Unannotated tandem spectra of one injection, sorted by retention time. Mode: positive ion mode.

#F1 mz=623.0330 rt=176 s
(623.0327, 100) / (540.0065, 95) / (477.9898, 37) / (558.0176, 35) / (393.9694, 24) / (455.9875, 24) / (475.9957, 21) / (413.9766, 17) / (331.9536, 16) / (415.9708, 14) / (289.9440, 8) / (541.0084, 8) / (457.9834, 8) / (351.9593, 6)

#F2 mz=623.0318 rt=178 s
(540.0070, 100) / (623.0329, 98) / (477.9873, 39) / (558.0173, 29) / (393.9700, 22) / (475.9918, 22) / (455.9851, 20) / (413.9768, 16) / (415.9720, 13) / (331.9536, 11) / (351.9581, 10) / (289.9423, 9) / (541.0074, 9) / (395.9643, 8)

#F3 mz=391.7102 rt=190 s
(309.1793, 100) / (244.1653, 68) / (230.1384, 68) / (357.2016, 64) / (313.1964, 60) / (355.1794, 30) / (339.1903, 28) / (203.1018, 27) / (231.1669, 24) / (375.2086, 21) / (120.0827, 21) / (226.1534, 20) / (196.1342, 20) / (245.1259, 18)

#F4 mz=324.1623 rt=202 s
(272.1344, 100) / (273.1370, 13) / (229.1548, 9) / (213.0873, 8) / (200.1500, 8) / (183.1474, 8) / (210.0889, 7) / (255.1078, 5) / (271.1501, 5) / (178.0902, 5) / (183.1254, 4) / (292.1639, 4) / (112.0858, 3) / (269.1598, 3)

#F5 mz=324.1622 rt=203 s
(272.1343, 100) / (273.1370, 12) / (200.1500, 9) / (229.1542, 9) / (213.0866, 8) / (178.0892, 8) / (183.1490, 7) / (210.0885, 7) / (255.1071, 6) / (271.1492, 6) / (112.0868, 5) / (269.1603, 4) / (292.1632, 4) / (183.1233, 3)

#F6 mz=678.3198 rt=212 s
(678.3198, 100) / (457.2031, 29) / (175.1174, 15) / (300.1176, 10) / (171.0751, 7) / (474.2295, 7) / (458.2029, 6) / (177.1015, 5) / (344.1562, 4) / (317.1460, 4) / (414.1950, 3) / (454.2243, 3) / (244.1285, 3) / (120.0796, 3)

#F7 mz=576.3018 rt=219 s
(314.1701, 100) / (217.1178, 45) / (363.1772, 23) / (266.1239, 21) / (315.1694, 19) / (235.1175, 15) / (576.3002, 13) / (573.3135, 12) / (419.7192, 11) / (155.0905, 8) / (500.2367, 7) / (110.0703, 7) / (405.7220, 6) / (420.2209, 5)

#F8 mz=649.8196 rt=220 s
(314.1696, 100) / (217.1174, 33) / (315.1729, 18) / (649.8187, 16) / (388.1687, 15) / (493.2370, 10) / (413.1607, 10) / (285.1013, 9) / (573.3138, 8) / (388.6704, 6) / (363.1757, 6) / (493.7398, 6) / (647.2740, 5) / (446.1872, 4)

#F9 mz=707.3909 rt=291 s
(576.3508, 100) / (326.2058, 62) / (186.1230, 46) / (251.1497, 45) / (211.1433, 39) / (577.3523, 36) / (229.1537, 25) / (461.2857, 19) / (183.1476, 16) / (214.1180, 15) / (223.1547, 14) / (425.2751, 13) / (116.0696, 13) / (327.2110, 12)

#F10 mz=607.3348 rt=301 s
(230.1126, 100) / (337.2226, 21) / (365.2171, 18) / (213.1586, 12) / (231.1158, 12) / (213.0860, 10) / (185.1638, 10) / (594.3237, 8) / (183.1479, 7) / (136.0750, 7) / (217.1323, 6) / (252.1332, 6) / (245.1282, 6) / (399.2008, 5)

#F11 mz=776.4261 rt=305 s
(245.1124, 100) / (725.4199, 34) / (583.3238, 30) / (707.4080, 15) / (726.4223, 14) / (246.1156, 12) / (230.1124, 11) / (626.3507, 11) / (584.3260, 10) / (331.1611, 9) / (708.4088, 8) / (296.1955, 7) / (395.2649, 7) / (455.2658, 5)

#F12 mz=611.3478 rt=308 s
(245.1124, 100) / (583.3225, 19) / (296.1953, 18) / (197.1275, 13) / (246.1158, 12) / (455.2643, 11) / (342.1802, 9) / (395.2640, 9) / (584.3270, 7) / (169.1327, 6) / (492.3166, 5) / (295.1881, 5) / (355.1598, 4) / (427.2696, 4)

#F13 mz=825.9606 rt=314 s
(344.1803, 100) / (725.4194, 54) / (583.3239, 37) / (227.1017, 24) / (244.1292, 23) / (707.4080, 23) / (726.4221, 21) / (230.1128, 18) / (345.1842, 18) / (626.3509, 16) / (331.1606, 14) / (584.3262, 13) / (296.1962, 12) / (229.1537, 12)

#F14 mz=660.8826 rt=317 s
(344.1803, 100) / (227.1019, 46) / (583.3231, 31) / (296.1958, 31) / (197.1273, 20) / (199.1067, 19) / (345.1835, 19) / (395.2635, 17) / (455.2644, 14) / (229.1170, 14) / (342.1798, 12) / (584.3257, 11) / (169.1329, 10) / (247.1281, 8)

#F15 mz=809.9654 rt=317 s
(360.1905, 100) / (361.1938, 22) / (263.1385, 15) / (459.2597, 4) / (638.3511, 4) / (200.1386, 3) / (362.1964, 3) / (264.1405, 2) / (228.1329, 2)

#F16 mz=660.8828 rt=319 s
(245.1134, 100) / (344.1812, 84) / (583.3231, 58) / (227.1019, 45) / (455.2627, 27) / (342.1804, 27) / (296.1951, 26) / (197.1265, 26) / (584.3285, 22) / (345.1850, 16) / (199.1058, 15) / (246.1157, 15) / (395.2626, 14) / (472.2900, 14)

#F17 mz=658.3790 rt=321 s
(245.1124, 100) / (583.3244, 35) / (455.2637, 17) / (342.1806, 17) / (655.3878, 13) / (246.1158, 12) / (584.3254, 12) / (472.2908, 9) / (229.1530, 8) / (638.3505, 8) / (215.1384, 7) / (344.1800, 7) / (656.3947, 7) / (211.1429, 6)

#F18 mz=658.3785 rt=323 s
(229.1539, 100) / (245.1129, 43) / (530.2966, 37) / (583.3233, 15) / (155.0806, 12) / (531.2998, 11) / (302.1488, 11) / (230.1571, 10) / (376.2213, 9) / (342.1804, 8) / (455.2640, 7) / (584.3256, 5) / (246.1150, 5) / (120.0807, 4)

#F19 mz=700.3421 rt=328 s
(229.1535, 100) / (440.2488, 33) / (212.1026, 25) / (534.2177, 21) / (314.1357, 19) / (243.0959, 13) / (344.1822, 12) / (230.1582, 12) / (583.3221, 10) / (441.2540, 10) / (647.3008, 8) / (183.1484, 8) / (627.2750, 6) / (535.2233, 6)

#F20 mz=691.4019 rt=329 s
(344.1800, 100) / (583.3235, 88) / (215.1379, 82) / (478.2651, 51) / (227.1018, 50) / (272.1599, 46) / (455.2635, 33) / (393.2479, 32) / (584.3260, 32) / (421.2431, 32) / (342.1815, 30) / (199.1060, 26) / (345.1837, 22) / (244.1284, 19)

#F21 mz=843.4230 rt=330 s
(843.4217, 100) / (603.3448, 6) / (744.3536, 5) / (245.1134, 4) / (229.1534, 3) / (215.1375, 3) / (745.3578, 2) / (604.3524, 2) / (230.1127, 2) / (244.1293, 1) / (344.1817, 1) / (583.3277, 1) / (169.1347, 1) / (437.2051, 1)

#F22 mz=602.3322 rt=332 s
(229.1538, 100) / (217.1324, 16) / (245.1263, 13) / (230.1559, 11) / (183.1487, 7) / (211.1407, 7) / (136.0756, 6) / (376.2217, 5) / (231.0968, 5) / (120.0810, 5) / (473.2797, 4) / (215.1403, 4) / (197.1256, 4) / (116.0696, 4)

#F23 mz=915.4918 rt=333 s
(383.2284, 100) / (289.1541, 35) / (229.1540, 32) / (627.3499, 27) / (245.1151, 22) / (384.2301, 22) / (261.1593, 18) / (386.2053, 13) / (274.0914, 11) / (286.1754, 11) / (583.3246, 10) / (628.3535, 9) / (399.2034, 9) / (533.2745, 9)

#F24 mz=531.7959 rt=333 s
(215.1380, 100) / (229.1542, 46) / (275.1730, 22) / (183.1109, 18) / (169.1331, 12) / (308.1946, 11) / (272.1588, 11) / (216.1416, 10) / (409.2426, 9) / (197.1274, 7) / (183.1490, 7) / (391.2320, 6) / (426.2741, 5) / (316.1848, 5)

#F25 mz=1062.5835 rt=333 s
(638.3499, 100) / (852.4836, 93) / (853.4873, 36) / (848.4531, 36) / (537.3024, 31) / (639.3533, 30) / (215.1374, 25) / (409.2429, 20) / (519.2934, 18) / (620.3410, 17) / (849.4520, 16) / (308.1954, 13) / (619.3439, 11) / (854.4841, 11)

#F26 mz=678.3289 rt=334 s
(229.1536, 100) / (440.2489, 23) / (534.2192, 22) / (199.0704, 18) / (212.1017, 16) / (647.3037, 15) / (245.1135, 11) / (230.1577, 11) / (270.1074, 11) / (244.1277, 10) / (535.2211, 6) / (242.1136, 6) / (441.2524, 6) / (516.2090, 6)

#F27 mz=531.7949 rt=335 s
(215.1379, 100) / (229.1537, 73) / (275.1755, 23) / (183.1128, 23) / (409.2418, 14) / (216.1390, 13) / (183.1493, 9) / (230.1555, 9) / (211.1431, 9) / (308.1920, 8) / (112.1118, 8) / (316.1858, 7) / (426.2695, 6) / (391.2357, 6)

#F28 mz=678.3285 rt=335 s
(229.1537, 100) / (245.1126, 51) / (440.2489, 24) / (534.2197, 24) / (199.0710, 21) / (212.1023, 19) / (244.1288, 15) / (230.1572, 14) / (647.3040, 13) / (270.1070, 10) / (583.3214, 8) / (516.2087, 7) / (167.0805, 7) / (296.1961, 7)

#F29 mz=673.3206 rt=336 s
(244.1281, 100) / (267.1327, 28) / (147.0758, 17) / (245.1191, 14) / (227.1020, 7) / (197.1275, 4) / (229.1526, 4) / (268.1369, 3) / (670.4077, 3) / (130.0649, 3) / (583.3239, 3) / (226.1163, 3) / (296.1957, 3) / (130.0495, 3)

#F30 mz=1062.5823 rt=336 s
(638.3512, 100) / (852.4832, 85) / (245.1117, 61) / (344.1802, 37) / (215.1392, 35) / (244.1300, 35) / (853.4853, 35) / (537.3024, 34) / (229.1529, 34) / (848.4506, 32) / (639.3550, 30) / (583.3176, 27) / (409.2415, 22) / (849.4460, 18)

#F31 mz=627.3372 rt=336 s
(130.0652, 100) / (229.1534, 44) / (340.1318, 43) / (625.3770, 36) / (217.1349, 29) / (583.3285, 28) / (244.1285, 27) / (425.2241, 25) / (211.1450, 21) / (344.1797, 21) / (245.1299, 20) / (455.2684, 17) / (624.0318, 15) / (227.1048, 15)

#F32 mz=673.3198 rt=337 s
(244.1283, 100) / (267.1338, 26) / (147.0752, 18) / (245.1292, 13) / (227.1016, 6) / (229.1541, 3) / (268.1345, 3) / (130.0502, 3) / (341.1803, 3) / (226.1189, 3) / (183.1488, 2)

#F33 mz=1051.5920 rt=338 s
(1051.5935, 100) / (245.1124, 44) / (583.3242, 35) / (827.4247, 30) / (229.1521, 17) / (344.1804, 17) / (584.3260, 14) / (828.4310, 13) / (455.2636, 13) / (342.1810, 12) / (244.1277, 11) / (230.1134, 10) / (360.1902, 10) / (428.2145, 9)

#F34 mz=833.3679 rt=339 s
(260.1229, 100) / (411.1866, 50) / (340.1489, 31) / (383.1902, 16) / (229.1532, 12) / (326.2071, 12) / (261.1259, 12) / (412.1899, 10) / (574.2506, 8) / (136.0743, 8) / (185.0908, 7) / (423.1859, 7) / (546.2578, 6) / (225.1218, 5)

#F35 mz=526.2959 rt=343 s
(245.1128, 100) / (130.0636, 66) / (342.1793, 45) / (197.1634, 39) / (229.1544, 34) / (300.1710, 30) / (455.2674, 24) / (246.1201, 21) / (284.1240, 20) / (225.1616, 19) / (263.1375, 19) / (217.1299, 19) / (427.2658, 17) / (120.0812, 14)

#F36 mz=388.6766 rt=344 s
(203.1018, 100) / (197.1272, 97) / (136.0751, 66) / (340.1494, 49) / (225.1231, 43) / (198.1306, 12) / (185.0897, 10) / (137.0782, 9) / (204.1052, 8) / (341.1521, 8) / (159.0768, 8) / (312.1547, 6) / (187.0703, 6) / (383.1955, 5)

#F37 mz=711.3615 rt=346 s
(428.2132, 100) / (429.2166, 26) / (331.1599, 20) / (673.3369, 20) / (323.1718, 19) / (698.3878, 17) / (599.3194, 14) / (229.1534, 13) / (674.3401, 9) / (617.3315, 9) / (278.1498, 9) / (526.2686, 9) / (226.1178, 8) / (391.2334, 8)

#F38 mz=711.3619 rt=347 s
(428.2127, 100) / (331.1603, 25) / (429.2164, 22) / (673.3380, 21) / (323.1695, 20) / (698.3870, 17) / (229.1546, 16) / (599.3165, 13) / (226.1171, 10) / (617.3298, 10) / (391.2326, 9) / (526.2686, 8) / (699.3896, 8) / (278.1489, 8)

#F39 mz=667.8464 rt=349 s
(341.1808, 100) / (244.1283, 53) / (342.1839, 16) / (245.1284, 10) / (599.3195, 9) / (526.2688, 8) / (147.0756, 8) / (278.1496, 8) / (391.2324, 6) / (229.1538, 6) / (296.1610, 6) / (395.2268, 6) / (120.0796, 5) / (617.3283, 5)

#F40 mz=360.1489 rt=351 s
(360.1483, 100) / (243.0921, 12) / (343.1210, 6) / (149.0731, 3) / (358.1288, 2) / (344.1277, 2) / (244.0933, 2) / (156.1004, 2) / (345.1839, 2) / (345.1275, 1) / (333.1366, 1) / (216.0804, 1) / (261.1249, 1) / (217.0865, 1)

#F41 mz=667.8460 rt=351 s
(341.1807, 100) / (244.1283, 49) / (342.1838, 16) / (526.2670, 10) / (245.1301, 10) / (599.3213, 9) / (229.1534, 8) / (278.1496, 7) / (296.1596, 7) / (665.3259, 7) / (147.0756, 6) / (391.2321, 6) / (419.2265, 5) / (395.2280, 5)

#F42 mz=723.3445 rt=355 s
(229.1535, 100) / (440.2505, 33) / (439.2902, 28) / (212.1016, 24) / (534.2188, 19) / (360.1392, 17) / (289.1023, 15) / (230.1564, 13) / (440.2917, 12) / (280.2007, 9) / (441.2520, 8) / (379.1961, 8) / (647.3033, 6) / (230.1121, 5)

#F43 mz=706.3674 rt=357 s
(230.1125, 100) / (411.2234, 42) / (365.2174, 25) / (383.2272, 24) / (337.2214, 22) / (594.3229, 17) / (609.3398, 13) / (412.2238, 10) / (574.2864, 9) / (231.1158, 9) / (312.1549, 8) / (213.0876, 7) / (229.1543, 6) / (136.0752, 6)

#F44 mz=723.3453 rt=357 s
(229.1539, 100) / (440.2502, 37) / (212.1026, 23) / (289.1015, 22) / (360.1379, 19) / (534.2186, 19) / (439.2904, 15) / (230.1573, 11) / (441.2518, 9) / (647.3049, 8) / (720.3602, 7) / (146.0826, 6) / (535.2218, 6) / (183.1474, 6)

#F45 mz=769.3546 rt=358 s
(769.3546, 100) / (229.1535, 22) / (672.2983, 12) / (212.1031, 6) / (440.2469, 5) / (534.2137, 5) / (244.1282, 5) / (215.1358, 5) / (247.1120, 5) / (230.1127, 4) / (245.1187, 4) / (626.2928, 4) / (673.3043, 4) / (211.1440, 4)

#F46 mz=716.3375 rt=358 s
(229.1545, 100) / (440.2470, 30) / (217.1184, 24) / (275.0867, 24) / (212.1031, 21) / (230.1140, 19) / (346.1261, 18) / (245.1124, 17) / (534.2200, 15) / (481.2619, 13) / (230.1550, 12) / (380.2184, 11) / (439.2918, 9) / (326.2043, 8)

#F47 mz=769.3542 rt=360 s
(769.3548, 100) / (229.1534, 25) / (672.3029, 9) / (215.1401, 6) / (244.1271, 5) / (212.1019, 5) / (440.2507, 5) / (183.1471, 5) / (230.1600, 4) / (227.0994, 4) / (673.3031, 4) / (211.1428, 4) / (230.1148, 4) / (245.1091, 4)

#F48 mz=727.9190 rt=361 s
(244.1284, 100) / (229.1527, 24) / (437.2020, 20) / (245.1292, 19) / (230.1122, 14) / (169.1339, 11) / (440.2473, 11) / (338.1346, 10) / (550.2859, 10) / (344.1812, 9) / (215.1363, 7) / (466.3031, 7) / (227.1006, 7) / (147.0763, 7)

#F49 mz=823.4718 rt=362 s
(360.1906, 100) / (361.1952, 21) / (274.0903, 16) / (263.1383, 13) / (229.1524, 12) / (204.0891, 9) / (292.1038, 8) / (383.2284, 8) / (638.3530, 8) / (254.1497, 7) / (215.1375, 6) / (245.1136, 6) / (244.1299, 6) / (226.1529, 6)

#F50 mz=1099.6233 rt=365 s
(344.1797, 100) / (926.4960, 30) / (583.3245, 27) / (927.5080, 19) / (345.1840, 18) / (245.1093, 13) / (685.3832, 12) / (472.2373, 10) / (584.3209, 7) / (383.2313, 6) / (227.1007, 6) / (346.1863, 6) / (585.3239, 6) / (827.4305, 5)

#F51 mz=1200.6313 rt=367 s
(383.2271, 100) / (627.3489, 52) / (628.3523, 25) / (384.2300, 20) / (574.2839, 18) / (411.2217, 16) / (229.1534, 14) / (790.4183, 10) / (399.2034, 9) / (575.2918, 8) / (791.4177, 7) / (818.4053, 5) / (245.1275, 5) / (629.3539, 5)

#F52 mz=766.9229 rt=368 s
(508.2760, 100) / (344.1804, 90) / (409.2072, 75) / (583.3226, 70) / (607.3433, 39) / (509.2778, 31) / (381.2107, 27) / (227.1010, 26) / (584.3276, 23) / (480.2809, 20) / (345.1842, 17) / (410.2101, 17) / (169.1335, 16) / (310.1389, 16)

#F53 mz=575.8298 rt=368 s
(344.1809, 100) / (227.1022, 69) / (197.1645, 65) / (342.1808, 61) / (326.2067, 58) / (455.2656, 50) / (215.1392, 47) / (199.1082, 45) / (225.1584, 37) / (229.1533, 37) / (222.1228, 36) / (427.2685, 24) / (177.1123, 23) / (229.1175, 23)

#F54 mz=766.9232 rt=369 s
(344.1802, 100) / (508.2756, 92) / (409.2071, 80) / (583.3226, 71) / (607.3439, 35) / (381.2112, 31) / (227.1019, 29) / (509.2792, 28) / (480.2805, 25) / (584.3272, 24) / (345.1834, 17) / (310.1388, 17) / (410.2100, 17) / (169.1325, 16)

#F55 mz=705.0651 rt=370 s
(245.1131, 100) / (226.1546, 30) / (583.3211, 27) / (254.1489, 17) / (246.1145, 13) / (584.3254, 13) / (455.2659, 12) / (638.3540, 12) / (244.1279, 11) / (229.1526, 9) / (308.1940, 8) / (342.1805, 8) / (197.1272, 7) / (472.2908, 6)

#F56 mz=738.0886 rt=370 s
(344.1803, 100) / (583.3239, 55) / (226.1543, 54) / (227.1024, 35) / (254.1484, 33) / (229.1545, 23) / (345.1837, 19) / (638.3494, 19) / (584.3243, 17) / (342.1802, 16) / (440.2498, 16) / (455.2620, 14) / (245.1156, 13) / (199.1070, 12)

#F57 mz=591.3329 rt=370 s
(215.1380, 100) / (302.1854, 23) / (308.1959, 15) / (330.1812, 13) / (216.1424, 13) / (409.2421, 12) / (316.1869, 9) / (133.0848, 9) / (391.2310, 7) / (537.3043, 7) / (230.1127, 6) / (303.1855, 6) / (229.1521, 6) / (331.1790, 5)

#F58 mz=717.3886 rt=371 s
(245.1123, 100) / (583.3228, 46) / (508.2753, 46) / (409.2072, 42) / (381.2120, 17) / (607.3445, 17) / (584.3261, 15) / (509.2778, 15) / (455.2641, 12) / (246.1157, 12) / (169.1325, 11) / (480.2807, 11) / (410.2104, 10) / (310.1390, 9)

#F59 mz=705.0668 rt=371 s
(245.1125, 100) / (244.1280, 31) / (583.3206, 30) / (226.1536, 29) / (254.1504, 16) / (342.1799, 16) / (455.2634, 15) / (246.1159, 13) / (411.1836, 13) / (638.3483, 11) / (584.3287, 11) / (229.1554, 11) / (340.1477, 7) / (308.1943, 7)

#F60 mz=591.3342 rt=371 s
(215.1379, 100) / (302.1860, 21) / (216.1430, 13) / (133.0845, 11) / (330.1812, 11) / (177.1106, 10) / (308.1963, 9) / (409.2413, 9) / (537.3024, 8) / (391.2332, 7) / (230.1147, 6) / (316.1850, 5) / (229.1546, 5) / (427.2392, 5)

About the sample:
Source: Cutibacterium acnes
Mass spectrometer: maXis
Sample: strain: KPA171202; setting: anaerobic culture; medium: BHI liquid medium; material: culture supernatant XAD16 extract; treatment: monoculture; method: C18 reversed phase, ESI positive, maXis Q-TOF
Study: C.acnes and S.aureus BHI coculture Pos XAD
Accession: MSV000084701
